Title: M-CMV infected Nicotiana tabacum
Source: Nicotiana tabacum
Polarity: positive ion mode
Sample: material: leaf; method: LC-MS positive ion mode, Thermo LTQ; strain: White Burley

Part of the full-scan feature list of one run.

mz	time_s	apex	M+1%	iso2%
405.4	164	1.1e4	-	-
319.2	164	1.1e4	-	-
310.3	164	1.0e4	-	-
239.2	164	9.2e3	-	-
403.4	164	9.2e3	-	-
144.1	164	8.9e3	-	-
419.3	164	2.4e4	38	-
640.6	164	2.2e4	-	-
413.5	164	1.0e4	-	-
415.5	164	8.9e3	-	-
377.3	165	2.7e4	-	-
716.2	165	2.5e4	-	-
721.4	165	1.4e4	58	-
378.4	165	1.3e4	-	-
326.1	165	9.5e3	-	-
490.3	165	1.9e4	51	-
427.5	165	1.8e4	-	-
440.5	165	1.2e4	-	-
641.3	165	1.2e4	51	-
82.6	165	2.9e4	-	-
321.0	165	2.5e4	-	-
441.4	165	1.5e4	-	-
387.4	165	1.5e4	-	-
500.1	165	1.5e4	-	-
498.2	165	1.4e4	-	-
867.1	165	1.2e4	-	-
445.3	165	1.2e4	-	-
621.8	165	1.2e4	-	-
627.6	165	1.0e4	-	-
591.1	165	9.2e3	-	-
654.1	166	2.6e4	58	-
468.4	166	2.6e4	32	-
347.8	166	2.4e4	-	-
651.3	166	2.0e4	-	-
260.1	166	2.0e4	-	-
380.3	166	1.7e4	-	-
657.9	166	1.4e4	-	-
357.3	166	1.3e4	-	-
503.1	166	1.2e4	-	-
855.8	166	1.1e4	-	-
479.9	166	4.7e4	27	15
231.9	166	4.0e4	-	-
231.1	166	3.8e4	-	-
154.1	166	3.4e4	-	-
275.0	166	3.2e4	-	-
653.1	166	2.3e4	-	-
656.0	166	2.3e4	47	-
284.0	166	2.2e4	-	-
233.2	166	2.2e4	-	-
286.0	166	2.0e4	-	-
510.3	166	1.7e4	-	-
585.2	166	1.3e4	-	-
382.0	166	1.1e4	-	-
384.2	166	9.9e3	-	-
558.3	166	9.9e3	-	-
519.1	166	9.8e3	-	-
272.4	167	2.6e4	-	-
583.1	167	2.5e4	33	-
561.5	167	2.4e4	22	-
351.0	167	2.1e4	-	-
589.7	167	2.1e4	-	-
488.0	167	2.1e4	-	-
340.5	167	1.6e4	-	-
619.5	167	1.1e4	-	-
504.1	167	1.1e4	-	-
501.0	167	1.0e4	-	-
538.0	167	9.8e3	38	-
499.1	167	9.1e3	-	-
618.6	167	9.0e3	-	-
362.1	167	8.9e3	-	-
419.4	167	5.3e4	-	-
160.2	167	2.3e4	-	-
486.2	167	2.0e4	-	-
590.1	167	1.9e4	-	-
464.1	167	1.6e4	-	-
439.2	167	1.3e4	-	-
646.2	167	1.1e4	-	-
435.4	167	1.1e4	-	-
612.5	167	9.2e3	-	-
460.6	167	9.1e3	-	-
497.5	167	8.7e3	-	-
520.4	167	8.7e3	-	-
431.4	168	3.6e4	26	-
303.5	168	2.0e4	-	-
640.8	168	1.6e4	-	-
463.2	168	9.2e3	-	-
287.2	168	4.3e4	-	-
282.1	168	3.7e4	25	-
440.3	168	1.1e4	-	-
379.3	168	9.0e3	-	-
228.2	168	8.5e3	-	-
310.3	168	8.5e3	-	-
374.3	168	1.8e4	-	-
437.3	168	1.8e4	-	-
570.0	168	1.7e4	38	-
309.3	168	1.6e4	-	-
492.3	168	1.2e4	-	-
281.2	168	1.1e4	-	-
325.3	168	9.5e3	-	-
353.2	169	3.7e4	18	-
